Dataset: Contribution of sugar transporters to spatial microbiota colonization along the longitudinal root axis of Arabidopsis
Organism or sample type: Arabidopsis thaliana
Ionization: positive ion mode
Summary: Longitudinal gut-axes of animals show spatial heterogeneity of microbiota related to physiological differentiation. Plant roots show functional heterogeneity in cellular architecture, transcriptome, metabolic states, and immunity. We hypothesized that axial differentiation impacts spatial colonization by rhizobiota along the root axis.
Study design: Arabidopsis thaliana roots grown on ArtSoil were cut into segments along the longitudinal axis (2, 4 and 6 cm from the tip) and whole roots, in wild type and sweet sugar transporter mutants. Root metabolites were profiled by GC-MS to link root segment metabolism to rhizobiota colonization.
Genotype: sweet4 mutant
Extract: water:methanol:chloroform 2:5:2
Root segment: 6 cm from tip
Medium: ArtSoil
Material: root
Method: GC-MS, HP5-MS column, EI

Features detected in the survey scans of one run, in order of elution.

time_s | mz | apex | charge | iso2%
975 | 345.1 | 1.8e3 | - | -
975 | 145.0 | 1.7e3 | - | -
975 | 417.1 | 1.5e3 | 1 | -
975 | 229.0 | 1.3e3 | - | -
975 | 509.2 | 2.1e3 | 1 | -
975 | 420.1 | 1.3e3 | - | -
975 | 283.0 | 1.6e3 | 1 | 25
976 | 281.0 | 8.5e3 | - | -
976 | 429.1 | 2.4e3 | - | -
976 | 415.0 | 1.7e3 | - | -
976 | 327.0 | 1.5e3 | - | -
976 | 400.9 | 1.3e3 | 1 | -
976 | 341.1 | 2.9e3 | 1 | -
976 | 282.0 | 2.9e3 | - | -
976 | 430.1 | 1.7e3 | - | -
976 | 503.1 | 1.3e3 | - | -
976 | 202.0 | 1.3e3 | - | -
976 | 358.1 | 8.9e3 | 1 | 9
976 | 159.0 | 1.4e3 | - | -
976 | 110.0 | 1.3e3 | - | -
978 | 252.0 | 1.3e3 | - | -
981 | 145.0 | 2.4e3 | - | -
981 | 117.0 | 6.7e3 | - | -
981 | 327.3 | 4.8e3 | 1 | -
981 | 132.0 | 3.6e3 | - | -
984 | 361.2 | 4.1e3 | 1 | 18
986 | 305.1 | 1.5e3 | - | -
986 | 103.0 | 7.0e3 | 1 | -
986 | 229.1 | 2.6e3 | - | -
986 | 89.0 | 2.3e3 | - | -
986 | 172.9 | 1.3e3 | - | -
986 | 157.0 | 3.0e3 | - | -
986 | 97.0 | 2.5e3 | - | -
986 | 84.0 | 1.8e3 | - | -
986 | 217.1 | 8.8e3 | - | -
986 | 129.0 | 3.8e3 | - | -
986 | 262.1 | 2.4e3 | - | -
986 | 204.0 | 2.0e3 | - | -
986 | 327.3 | 1.1e4 | 1 | 9
986 | 83.0 | 2.0e3 | - | -
986 | 189.0 | 1.6e3 | - | -
989 | 290.1 | 4.4e3 | - | -
989 | 291.1 | 1.5e3 | - | -
990 | 316.1 | 8.2e3 | 1 | 16
990 | 301.1 | 3.0e3 | 1 | 14
990 | 218.0 | 2.5e3 | - | -
990 | 230.0 | 1.6e3 | - | -
990 | 202.0 | 3.1e3 | - | -
995 | 155.1 | 2.9e3 | - | -
995 | 143.0 | 1.5e3 | - | -
995 | 97.0 | 3.2e3 | - | -
995 | 108.0 | 1.4e3 | - | -
996 | 157.1 | 6.8e3 | 1 | 14
996 | 139.1 | 4.1e3 | 1 | -
996 | 111.0 | 2.2e3 | - | -
996 | 229.1 | 2.0e3 | - | -
996 | 125.0 | 1.5e3 | - | -
996 | 320.1 | 1.4e3 | - | -
998 | 319.1 | 5.1e3 | - | -
998 | 205.1 | 3.0e3 | - | -
999 | 257.2 | 2.1e3 | 1 | -
999 | 239.1 | 1.5e3 | 1 | -
1001 | 221.1 | 4.5e3 | 1 | 18
1001 | 295.0 | 2.0e3 | - | -
1001 | 113.0 | 1.8e3 | - | -
1002 | 83.1 | 3.2e3 | - | -
1002 | 108.0 | 1.9e3 | - | -
1002 | 247.1 | 1.9e3 | 1 | -
1002 | 231.1 | 1.8e3 | - | -
1002 | 157.1 | 9.7e3 | 1 | 11
1002 | 126.0 | 7.1e3 | - | -
1002 | 139.1 | 5.0e3 | 1 | -
1002 | 155.1 | 4.1e3 | - | -
1002 | 111.1 | 3.7e3 | - | -
1002 | 125.0 | 2.0e3 | - | -
1002 | 143.0 | 2.0e3 | - | -
1002 | 201.1 | 1.9e3 | - | -
1002 | 213.1 | 1.5e3 | - | -
1002 | 156.0 | 1.4e3 | - | -
1002 | 97.1 | 4.1e3 | - | -
1002 | 229.1 | 3.2e3 | - | -
1002 | 215.1 | 1.6e3 | - | -
1003 | 324.1 | 1.4e3 | - | -
1005 | 218.1 | 2.6e3 | - | -
1011 | 229.1 | 3.0e3 | - | -
1011 | 111.1 | 2.8e3 | - | -
1011 | 139.0 | 2.8e3 | - | -
1011 | 151.0 | 1.6e3 | - | -
1011 | 157.1 | 8.5e3 | 1 | -
1011 | 67.0 | 7.7e3 | - | -
1011 | 83.1 | 4.6e3 | - | -
1011 | 82.0 | 4.3e3 | - | -
1011 | 68.1 | 3.0e3 | - | -
1011 | 136.1 | 2.6e3 | - | -
1011 | 122.0 | 2.1e3 | - | -
1011 | 164.1 | 2.0e3 | - | -
1011 | 409.1 | 1.7e3 | 1 | -
1012 | 337.2 | 8.3e3 | 1 | -
1012 | 96.0 | 5.3e3 | - | -
1012 | 97.0 | 5.0e3 | - | -
